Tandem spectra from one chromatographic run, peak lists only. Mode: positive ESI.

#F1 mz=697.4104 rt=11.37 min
(82.944 64) / (123.043 71) / (143.881 43) / (155.114 73) / (157.093 40) / (171.017 54) / (171.131 47) / (184.074 251) / (189.170 47) / (222.978 45) / (229.017 84) / (271.841 60) / (285.017 42) / (327.160 50) / (355.245 54) / (359.103 52) / (365.263 43) / (367.207 45) / (384.078 56) / (423.277 45) / (467.395 46) / (502.259 54) / (567.261 56) / (668.103 52) / (676.595 56) / (693.657 52) / (695.356 49) / (697.413 999)

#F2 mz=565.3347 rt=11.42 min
(104.108 172) / (115.965 70) / (138.066 164) / (151.114 104) / (151.149 63) / (167.069 63) / (179.057 71) / (193.084 97) / (211.093 134) / (224.101 73) / (225.112 61) / (233.153 66) / (237.113 89) / (251.082 61) / (282.284 184) / (295.165 73) / (319.207 71) / (367.769 75) / (391.276 70) / (453.203 132) / (481.257 73) / (524.390 79) / (524.894 64) / (526.160 71) / (562.486 70) / (563.275 77) / (563.443 95) / (565.337 999)

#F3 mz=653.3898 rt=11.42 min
(107.087 62) / (123.077 63) / (123.113 91) / (125.057 68) / (135.073 65) / (137.011 63) / (177.092 68) / (191.109 67) / (192.073 65) / (195.096 60) / (197.080 127) / (207.102 106) / (219.138 72) / (295.157 58) / (307.156 118) / (321.935 62) / (380.000 62) / (383.217 67) / (393.333 62) / (413.207 80) / (419.007 79) / (423.179 62) / (442.690 74) / (474.434 63) / (541.209 62) / (595.128 70) / (651.366 63) / (653.395 999)

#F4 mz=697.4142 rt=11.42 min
(80.955 74) / (91.055 82) / (115.078 74) / (129.112 64) / (178.983 80) / (184.077 272) / (185.041 102) / (191.034 64) / (211.082 76) / (231.091 66) / (243.081 66) / (257.218 66) / (263.129 100) / (273.121 96) / (279.158 64) / (315.202 64) / (351.184 66) / (433.287 82) / (446.355 64) / (513.245 98) / (612.300 76) / (648.442 76) / (663.325 84) / (677.599 62) / (694.550 82) / (694.603 80) / (695.634 86) / (697.410 999)

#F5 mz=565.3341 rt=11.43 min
(122.036 60) / (149.018 76) / (153.097 62) / (155.033 65) / (155.106 70) / (168.000 72) / (179.058 60) / (183.067 70) / (193.082 56) / (209.084 88) / (223.095 56) / (253.102 58) / (253.138 65) / (276.128 69) / (278.961 63) / (285.296 70) / (288.085 63) / (291.192 65) / (308.190 60) / (344.944 74) / (369.286 79) / (383.187 65) / (394.036 67) / (453.215 58) / (504.084 81) / (526.401 72) / (562.496 69) / (565.336 999)

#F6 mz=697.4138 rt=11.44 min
(107.088 96) / (111.063 90) / (123.044 75) / (138.064 77) / (156.980 69) / (181.082 96) / (184.072 75) / (196.866 79) / (233.113 69) / (253.144 75) / (261.112 75) / (281.132 110) / (296.123 112) / (300.989 71) / (311.296 108) / (325.119 81) / (349.847 125) / (369.366 100) / (371.091 83) / (389.770 73) / (425.212 71) / (521.259 83) / (631.685 77) / (658.995 83) / (675.612 75) / (679.383 83) / (695.442 75) / (697.417 999)

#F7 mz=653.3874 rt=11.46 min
(109.103 68) / (121.098 66) / (123.040 102) / (161.079 68) / (183.066 68) / (207.096 68) / (231.144 70) / (236.140 70) / (249.013 66) / (249.261 102) / (253.106 70) / (265.107 149) / (271.109 155) / (281.142 70) / (349.168 68) / (367.213 66) / (382.399 70) / (416.979 66) / (444.652 70) / (457.935 87) / (470.183 70) / (476.416 83) / (502.319 79) / (533.168 91) / (567.280 66) / (595.420 66) / (650.443 97) / (653.388 999)

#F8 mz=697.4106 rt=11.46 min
(135.122 192) / (151.115 142) / (155.101 192) / (192.077 147) / (197.081 211) / (207.097 234) / (227.041 170) / (235.094 206) / (239.131 192) / (249.074 192) / (249.201 243) / (254.963 160) / (267.125 151) / (269.132 151) / (279.152 156) / (317.193 220) / (333.170 165) / (393.227 165) / (397.012 183) / (454.202 156) / (467.185 206) / (507.278 270) / (551.289 151) / (637.385 183) / (637.556 197) / (693.577 151) / (694.660 147) / (697.414 999)

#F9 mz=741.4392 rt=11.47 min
(140.078 75) / (184.075 126) / (211.086 64) / (219.137 147) / (224.114 81) / (239.110 83) / (252.095 64) / (253.113 75) / (307.221 92) / (327.115 89) / (367.173 126) / (375.167 66) / (381.195 68) / (391.217 68) / (410.286 79) / (419.187 107) / (424.794 85) / (437.224 68) / (439.226 74) / (558.320 89) / (572.383 68) / (575.811 132) / (611.495 72) / (674.308 74) / (721.087 70) / (737.387 68) / (738.499 72) / (741.436 999)

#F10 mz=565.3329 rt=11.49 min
(132.996 67) / (139.019 73) / (159.961 71) / (160.986 67) / (166.055 67) / (177.092 71) / (179.070 79) / (186.023 112) / (197.079 79) / (207.063 75) / (209.078 304) / (218.925 96) / (281.043 69) / (285.074 73) / (294.098 96) / (307.138 73) / (311.315 90) / (320.900 75) / (377.104 104) / (450.743 86) / (451.002 94) / (493.243 69) / (500.308 104) / (517.357 71) / (524.927 71) / (562.365 75) / (563.289 147) / (565.339 999)

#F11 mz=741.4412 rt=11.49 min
(80.949 81) / (97.066 106) / (123.044 106) / (135.113 88) / (151.074 83) / (156.000 88) / (184.077 169) / (185.078 86) / (249.156 83) / (253.143 99) / (268.020 90) / (269.118 83) / (310.177 90) / (325.070 90) / (337.139 86) / (369.190 90) / (369.351 116) / (379.236 86) / (385.181 99) / (479.379 81) / (494.274 111) / (625.972 86) / (658.263 86) / (694.381 83) / (738.488 97) / (739.421 92) / (739.574 95) / (741.442 999)

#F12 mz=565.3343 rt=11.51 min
(95.085 76) / (97.070 109) / (101.071 90) / (113.057 80) / (118.089 72) / (123.050 105) / (151.115 88) / (165.088 74) / (204.002 69) / (204.122 76) / (225.022 72) / (237.140 76) / (253.136 82) / (265.126 74) / (282.275 133) / (283.267 74) / (284.297 90) / (299.319 72) / (309.327 101) / (310.325 92) / (311.300 72) / (363.138 69) / (462.295 72) / (524.412 177) / (524.907 154) / (525.402 97) / (563.375 69) / (565.341 999)

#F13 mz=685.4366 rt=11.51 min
(89.060 108) / (112.084 96) / (117.960 123) / (134.051 96) / (184.075 102) / (197.076 203) / (202.108 120) / (203.149 111) / (209.078 242) / (267.120 251) / (281.095 99) / (287.178 117) / (321.240 150) / (353.284 305) / (355.299 129) / (357.176 123) / (359.271 180) / (366.765 114) / (367.070 138) / (375.186 99) / (488.206 132) / (507.390 102) / (522.911 111) / (526.305 105) / (550.326 120) / (682.177 144) / (682.530 102) / (685.431 999)

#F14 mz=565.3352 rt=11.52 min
(184.071 180) / (197.050 55) / (215.004 80) / (217.108 66) / (219.096 68) / (221.230 75) / (228.172 119) / (230.889 78) / (236.151 87) / (240.062 71) / (243.129 89) / (244.059 57) / (245.114 71) / (271.115 119) / (272.102 59) / (281.092 59) / (281.300 61) / (298.354 69) / (319.238 71) / (329.130 57) / (389.233 57) / (423.207 61) / (465.241 66) / (533.384 110) / (563.284 96) / (563.398 85) / (563.529 66) / (565.336 999)

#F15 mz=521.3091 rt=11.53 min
(80.948 160) / (148.016 99) / (169.050 127) / (170.051 86) / (210.119 116) / (239.238 127) / (252.839 94) / (252.985 97) / (253.143 99) / (287.143 102) / (299.967 113) / (359.175 108) / (382.207 130) / (389.325 105) / (398.821 141) / (399.365 102) / (449.183 91) / (455.425 99) / (456.952 97) / (459.423 119) / (461.241 116) / (463.296 135) / (478.844 88) / (507.408 110) / (519.247 243) / (519.315 116) / (519.398 138) / (521.303 999)

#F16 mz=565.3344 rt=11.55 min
(83.084 90) / (97.069 145) / (123.117 106) / (179.070 122) / (215.028 103) / (227.089 116) / (236.136 98) / (246.027 92) / (259.053 95) / (268.919 95) / (279.268 100) / (281.306 137) / (295.033 95) / (309.332 122) / (310.308 301) / (310.797 103) / (321.131 114) / (390.223 106) / (435.069 108) / (436.994 100) / (492.368 108) / (523.007 95) / (524.413 188) / (524.901 185) / (525.074 132) / (529.465 98) / (563.263 151) / (565.333 999)

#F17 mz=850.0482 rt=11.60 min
(80.948 27) / (104.107 29) / (155.986 34) / (173.162 35) / (184.077 154) / (245.934 99) / (263.046 28) / (264.133 34) / (286.017 28) / (299.054 49) / (299.920 35) / (304.141 29) / (359.202 56) / (387.198 27) / (431.948 34) / (438.029 29) / (445.117 61) / (457.929 37) / (534.255 34) / (543.974 31) / (547.427 29) / (563.270 31) / (675.984 77) / (738.337 29) / (785.466 31) / (807.999 999) / (809.010 211) / (850.038 114)

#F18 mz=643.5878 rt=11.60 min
(83.083 111) / (103.013 92) / (121.015 519) / (131.061 92) / (152.999 151) / (155.021 146) / (160.980 96) / (168.989 101) / (171.013 272) / (175.032 92) / (197.086 136) / (213.006 99) / (251.122 94) / (268.122 94) / (283.124 99) / (327.159 114) / (347.058 96) / (365.148 94) / (369.202 109) / (391.301 168) / (392.318 176) / (407.295 99) / (477.325 106) / (602.496 131) / (625.032 111) / (641.305 168) / (641.451 94) / (643.588 999)

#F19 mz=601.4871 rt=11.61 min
(80.950 229) / (117.037 185) / (123.040 356) / (133.015 161) / (137.057 315) / (138.969 164) / (164.983 438) / (173.137 188) / (179.002 452) / (180.999 188) / (184.075 157) / (194.091 164) / (194.999 366) / (195.997 287) / (196.978 209) / (197.075 215) / (198.087 171) / (212.982 178) / (213.008 157) / (248.873 195) / (281.109 164) / (282.112 171) / (295.282 164) / (515.437 178) / (598.322 212) / (598.568 698) / (599.565 472) / (601.492 999)

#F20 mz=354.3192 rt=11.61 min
(75.027 81) / (77.008 105) / (85.103 53) / (89.045 28) / (95.018 44) / (97.049 29) / (99.064 70) / (101.043 32) / (107.053 31) / (113.080 131) / (117.074 32) / (119.089 23) / (131.090 115) / (145.104 24) / (147.066 23) / (147.085 73) / (187.154 26) / (195.100 23) / (209.081 35) / (295.274 23) / (313.294 230) / (314.298 98) / (331.305 999) / (332.309 266) / (333.302 26) / (349.313 107) / (350.312 44) / (354.319 332)

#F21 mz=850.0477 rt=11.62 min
(109.102 53) / (176.109 46) / (184.076 64) / (191.954 39) / (236.959 38) / (245.940 145) / (255.066 41) / (277.181 38) / (299.927 80) / (348.982 46) / (365.232 46) / (373.211 64) / (441.993 56) / (488.265 38) / (498.309 42) / (501.350 38) / (503.973 49) / (627.573 38) / (655.954 64) / (675.993 60) / (679.260 43) / (695.992 43) / (807.996 999) / (809.004 148) / (809.998 107) / (846.449 46) / (847.411 40) / (850.050 152)

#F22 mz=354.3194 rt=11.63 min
(75.027 59) / (77.008 106) / (79.023 35) / (89.042 56) / (95.018 77) / (99.064 69) / (101.042 32) / (103.057 33) / (117.073 88) / (125.136 76) / (127.117 32) / (131.089 151) / (135.083 50) / (147.084 129) / (191.041 30) / (197.223 30) / (209.080 50) / (214.124 30) / (215.136 29) / (295.283 126) / (313.293 317) / (314.299 105) / (329.295 33) / (331.303 999) / (332.306 318) / (333.296 89) / (349.317 125) / (354.319 580)

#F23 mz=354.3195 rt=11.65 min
(75.028 181) / (77.005 142) / (83.032 48) / (85.049 56) / (89.044 56) / (95.018 75) / (97.046 47) / (99.062 157) / (113.027 45) / (113.079 78) / (117.074 120) / (123.117 46) / (129.078 87) / (131.088 202) / (143.126 48) / (145.110 55) / (295.288 83) / (296.281 61) / (303.273 59) / (313.291 261) / (314.295 71) / (315.297 59) / (329.279 61) / (331.301 999) / (332.305 220) / (333.306 82) / (349.314 90) / (354.322 521)

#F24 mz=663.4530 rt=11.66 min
(97.067 146) / (107.089 198) / (153.005 399) / (197.081 154) / (261.105 176) / (327.076 300) / (328.084 168) / (342.198 212) / (383.145 736) / (384.145 183) / (384.160 205) / (391.305 307) / (401.226 157) / (439.202 483) / (495.123 190) / (495.267 919) / (496.274 293) / (501.189 161) / (603.501 194) / (607.397 695) / (608.402 165) / (610.388 187) / (643.586 505) / (645.580 150) / (660.333 238) / (660.431 179) / (661.448 289) / (663.459 999)

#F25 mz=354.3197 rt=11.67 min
(75.027 115) / (77.006 61) / (93.038 49) / (95.017 128) / (101.043 50) / (113.074 49) / (116.975 45) / (117.075 139) / (121.070 71) / (125.136 62) / (127.095 91) / (129.071 43) / (131.089 65) / (147.086 107) / (149.132 45) / (157.143 46) / (169.144 47) / (221.225 45) / (254.867 62) / (256.869 47) / (265.159 53) / (279.121 43) / (313.293 473) / (314.296 76) / (331.305 999) / (332.305 188) / (335.310 45) / (349.314 94)

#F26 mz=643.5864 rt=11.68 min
(75.029 66) / (97.066 64) / (115.966 66) / (121.015 374) / (122.019 132) / (137.008 109) / (153.004 330) / (171.016 88) / (184.076 66) / (190.956 86) / (208.114 72) / (247.015 86) / (249.111 81) / (253.141 72) / (264.272 66) / (272.103 64) / (319.174 64) / (337.167 82) / (391.306 172) / (407.297 64) / (479.221 79) / (523.186 72) / (621.616 72) / (622.305 73) / (640.355 66) / (640.579 97) / (641.307 79) / (643.591 999)

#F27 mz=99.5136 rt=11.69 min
(79.001 313) / (84.000 89) / (88.005 70) / (89.004 118) / (97.011 999) / (97.073 96) / (98.009 289)

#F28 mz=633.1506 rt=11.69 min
(190.998 21) / (195.089 21) / (197.013 19) / (207.033 52) / (209.028 18) / (223.066 36) / (225.044 63) / (228.044 30) / (268.999 24) / (283.048 20) / (287.009 50) / (297.086 41) / (298.126 19) / (300.064 34) / (301.059 42) / (354.246 26) / (355.073 45) / (356.068 54) / (361.024 20) / (371.098 27) / (371.130 26) / (372.106 56) / (373.098 110) / (374.102 31) / (375.087 28) / (445.126 24) / (447.125 56) / (633.150 999)

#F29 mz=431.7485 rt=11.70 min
(81.073 118) / (86.098 528) / (125.000 192) / (157.003 170) / (163.017 183) / (165.030 167) / (177.994 110) / (178.921 110) / (184.074 999) / (185.081 189) / (187.013 134) / (187.999 129) / (205.017 194) / (209.008 189) / (209.931 129) / (213.015 164) / (225.033 153) / (231.033 115) / (235.102 112) / (247.035 150) / (249.078 112) / (273.109 112) / (325.661 137) / (382.178 134) / (383.143 112) / (391.107 172) / (419.256 120) / (429.238 110)

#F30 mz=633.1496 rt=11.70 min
(123.042 13) / (149.045 23) / (184.074 15) / (209.029 24) / (223.065 31) / (224.068 13) / (225.044 28) / (282.053 14) / (287.008 24) / (298.086 15) / (299.072 19) / (299.095 13) / (301.061 13) / (330.167 15) / (341.029 15) / (355.078 20) / (356.077 21) / (357.075 36) / (358.070 26) / (359.065 15) / (371.102 53) / (372.095 44) / (373.105 106) / (374.102 22) / (375.107 16) / (447.111 18) / (631.448 16) / (633.150 999)

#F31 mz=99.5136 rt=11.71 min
(78.999 201) / (88.006 380) / (89.005 415) / (93.003 89) / (94.002 74) / (97.010 999) / (98.009 461)

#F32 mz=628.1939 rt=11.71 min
(149.047 97) / (207.033 250) / (208.034 82) / (223.064 997) / (224.067 193) / (225.044 576) / (265.020 127) / (266.999 314) / (281.055 126) / (282.053 78) / (283.034 102) / (285.013 466) / (286.011 151) / (297.087 178) / (299.065 586) / (300.057 187) / (301.056 96) / (355.070 554) / (356.070 253) / (357.074 137) / (361.026 64) / (371.103 999) / (372.100 258) / (373.096 213) / (374.105 77) / (429.086 103) / (445.119 170) / (446.119 156)

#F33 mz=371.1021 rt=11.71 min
(75.046 133) / (91.042 88) / (109.105 117) / (111.043 96) / (118.946 99) / (129.056 219) / (147.067 169) / (181.051 260) / (193.129 88) / (214.046 107) / (248.988 114) / (252.963 94) / (267.003 224) / (267.996 125) / (269.976 112) / (277.215 96) / (285.006 697) / (286.007 135) / (299.065 130) / (301.138 91) / (355.069 999) / (356.076 346) / (357.072 177) / (369.120 120) / (369.155 260) / (369.220 104) / (369.344 224) / (369.415 94)

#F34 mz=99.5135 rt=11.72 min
(78.963 91) / (79.000 272) / (79.996 70) / (84.945 42) / (88.006 346) / (89.004 163) / (93.002 128) / (96.925 45) / (97.011 999) / (98.007 164)

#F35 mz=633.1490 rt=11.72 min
(123.043 43) / (157.085 19) / (177.096 16) / (189.010 26) / (205.078 18) / (207.062 21) / (208.033 23) / (225.042 31) / (226.039 18) / (227.037 19) / (255.123 21) / (265.014 17) / (267.998 16) / (268.999 18) / (282.049 21) / (283.040 37) / (299.083 25) / (301.059 28) / (309.320 16) / (357.065 34) / (358.075 17) / (364.406 16) / (371.103 31) / (372.090 26) / (373.109 38) / (445.121 24) / (631.356 35) / (633.149 999)

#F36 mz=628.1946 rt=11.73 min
(121.014 124) / (173.921 91) / (207.031 240) / (223.063 603) / (225.042 293) / (227.032 253) / (267.005 146) / (271.127 103) / (281.053 190) / (285.011 181) / (286.021 148) / (287.005 120) / (297.078 194) / (299.061 358) / (300.059 93) / (301.051 124) / (355.071 544) / (356.071 245) / (359.023 139) / (360.023 91) / (371.103 999) / (372.105 325) / (374.090 107) / (391.306 105) / (409.254 97) / (429.090 95) / (430.091 148) / (625.307 124)

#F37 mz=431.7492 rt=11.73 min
(81.069 142) / (86.099 174) / (109.107 139) / (125.002 149) / (140.987 199) / (142.981 250) / (153.001 180) / (155.003 133) / (163.014 531) / (181.022 187) / (181.099 139) / (183.989 180) / (184.077 999) / (185.078 250) / (189.003 225) / (191.012 243) / (203.028 174) / (208.978 136) / (214.988 190) / (237.042 142) / (240.041 136) / (240.122 177) / (245.045 155) / (260.014 139) / (273.043 205) / (295.087 142) / (397.712 142) / (429.215 152)

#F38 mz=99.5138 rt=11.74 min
(75.944 74) / (79.998 113) / (84.952 66) / (88.007 389) / (89.003 405) / (97.011 999) / (98.006 242)

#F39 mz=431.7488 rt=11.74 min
(86.098 720) / (87.101 491) / (121.103 453) / (124.999 759) / (163.015 328) / (172.008 349) / (173.016 349) / (179.001 311) / (184.075 999) / (186.991 306) / (195.018 235) / (201.008 279) / (204.009 333) / (207.033 251) / (209.082 240) / (216.032 240) / (233.044 284) / (233.084 317) / (247.054 262) / (271.098 240) / (286.106 235) / (301.073 311) / (327.168 235) / (380.711 268) / (382.168 355) / (385.167 300) / (394.303 235) / (424.798 268)

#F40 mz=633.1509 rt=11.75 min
(95.086 50) / (97.067 63) / (99.081 74) / (123.042 82) / (133.090 50) / (149.048 58) / (181.064 69) / (190.993 61) / (215.102 52) / (218.992 50) / (225.056 58) / (225.105 52) / (226.041 89) / (227.035 50) / (290.109 54) / (300.061 102) / (358.083 63) / (373.104 102) / (397.151 54) / (417.366 65) / (423.194 50) / (430.221 50) / (449.417 51) / (631.327 67) / (631.379 56) / (631.429 85) / (631.502 95) / (633.156 999)

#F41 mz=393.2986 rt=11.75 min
(80.950 68) / (107.968 66) / (113.057 68) / (121.063 91) / (123.038 83) / (123.081 64) / (149.026 83) / (179.067 111) / (183.080 64) / (184.076 140) / (184.991 70) / (193.979 74) / (207.051 123) / (240.140 70) / (253.067 68) / (279.090 68) / (305.200 77) / (307.149 72) / (323.149 79) / (337.123 74) / (359.183 98) / (360.288 96) / (360.782 100) / (370.281 64) / (370.999 81) / (391.131 64) / (391.285 96) / (393.296 999)

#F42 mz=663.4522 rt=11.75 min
(86.097 98) / (121.106 75) / (123.045 100) / (153.003 102) / (165.088 77) / (227.124 77) / (245.921 79) / (252.054 83) / (283.084 88) / (292.922 75) / (309.172 75) / (327.081 267) / (328.085 173) / (336.229 96) / (383.137 325) / (384.142 113) / (399.168 77) / (429.099 102) / (439.209 450) / (440.206 90) / (495.273 659) / (496.262 121) / (552.348 85) / (607.399 181) / (608.389 81) / (618.502 77) / (643.586 134) / (663.456 999)

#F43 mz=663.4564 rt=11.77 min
(109.102 126) / (113.075 132) / (117.090 230) / (119.090 132) / (123.042 161) / (151.024 138) / (199.173 164) / (207.178 123) / (221.103 149) / (311.301 296) / (321.037 121) / (327.076 480) / (383.140 373) / (384.138 187) / (439.200 419) / (490.212 132) / (495.263 879) / (496.273 301) / (496.676 123) / (498.246 172) / (500.702 141) / (524.410 152) / (551.325 155) / (590.740 123) / (607.389 749) / (608.386 233) / (643.582 327) / (663.458 999)

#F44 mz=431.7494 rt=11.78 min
(86.097 850) / (123.043 253) / (124.971 187) / (124.999 568) / (150.000 191) / (156.992 253) / (168.996 228) / (171.014 245) / (180.990 224) / (184.075 999) / (185.011 688) / (191.008 270) / (205.013 182) / (206.992 249) / (207.046 182) / (227.032 257) / (229.060 253) / (233.082 216) / (240.106 365) / (255.056 203) / (263.050 203) / (275.021 211) / (279.064 352) / (311.182 195) / (328.176 232) / (341.222 245) / (382.186 224) / (383.169 207)

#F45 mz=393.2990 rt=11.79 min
(83.010 135) / (85.023 177) / (109.104 173) / (125.019 191) / (165.054 205) / (175.074 168) / (177.038 131) / (184.077 205) / (185.007 149) / (190.997 159) / (199.040 215) / (199.071 233) / (205.083 154) / (209.082 163) / (210.062 159) / (231.031 135) / (300.739 135) / (308.221 168) / (331.174 131) / (335.171 154) / (337.006 135) / (341.090 140) / (345.145 257) / (350.172 168) / (372.206 154) / (377.227 182) / (381.230 252) / (393.301 999)

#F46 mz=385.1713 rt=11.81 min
(101.064 644) / (129.025 500) / (135.001 854) / (139.085 741) / (151.113 564) / (155.057 564) / (179.069 999) / (183.066 596) / (189.008 596) / (190.028 564) / (224.051 822) / (225.070 484) / (241.101 596) / (251.126 596) / (255.123 515) / (267.151 709) / (271.146 677) / (275.078 644) / (305.144 725) / (309.130 644) / (311.152 564) / (337.190 612) / (366.808 677) / (377.242 532) / (383.278 983) / (383.312 677) / (383.400 580) / (383.458 967)

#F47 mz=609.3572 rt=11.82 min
(80.951 150) / (104.109 64) / (123.042 61) / (163.015 54) / (167.045 124) / (168.955 56) / (184.074 132) / (193.120 53) / (195.099 56) / (253.109 64) / (263.084 51) / (267.001 82) / (291.153 90) / (308.062 57) / (325.903 70) / (328.035 56) / (337.140 51) / (364.688 68) / (371.104 71) / (372.133 81) / (460.412 70) / (514.107 68) / (533.453 64) / (549.234 54) / (607.304 58) / (607.354 58) / (607.457 67) / (609.358 999)

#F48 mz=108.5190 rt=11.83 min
(79.000 38) / (79.053 87) / (79.995 154) / (80.940 76) / (92.904 64) / (98.014 999) / (98.948 87) / (106.015 122)

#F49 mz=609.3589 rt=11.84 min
(86.099 50) / (101.057 57) / (113.011 47) / (115.073 55) / (125.141 58) / (169.100 51) / (183.061 58) / (184.073 109) / (184.982 54) / (199.940 66) / (227.050 57) / (246.176 55) / (255.122 73) / (271.138 53) / (291.265 47) / (295.151 87) / (305.139 54) / (328.158 51) / (329.160 64) / (338.332 50) / (355.065 72) / (357.058 47) / (416.060 54) / (423.060 58) / (429.105 53) / (545.996 71) / (607.298 48) / (609.360 999)

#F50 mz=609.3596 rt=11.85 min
(89.056 62) / (123.041 71) / (155.076 83) / (184.074 219) / (185.036 62) / (191.000 74) / (209.076 65) / (229.015 69) / (239.031 65) / (258.117 69) / (281.052 58) / (285.013 63) / (311.154 85) / (311.985 60) / (343.169 60) / (352.152 69) / (362.178 102) / (382.770 78) / (419.310 62) / (426.157 62) / (442.928 80) / (470.741 76) / (544.781 65) / (607.321 62) / (607.414 69) / (607.529 71) / (607.696 65) / (609.358 999)

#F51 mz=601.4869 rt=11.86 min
(123.118 164) / (164.987 807) / (179.001 999) / (181.123 160) / (181.981 164) / (184.080 164) / (189.078 164) / (192.993 155) / (194.997 999) / (195.104 228) / (197.011 356) / (210.990 401) / (213.015 246) / (214.991 242) / (234.991 169) / (237.116 196) / (247.015 324) / (285.037 164) / (331.996 160) / (341.088 164) / (344.986 182) / (352.176 173) / (367.215 173) / (385.201 173) / (472.042 196) / (495.921 196) / (529.465 182) / (599.511 182)

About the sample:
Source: Mus musculus
Acquired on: maXis 4G
Preparation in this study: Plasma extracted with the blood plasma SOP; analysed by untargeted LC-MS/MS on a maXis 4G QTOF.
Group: germ-free mouse
Project: Nobel twin study blood plasma
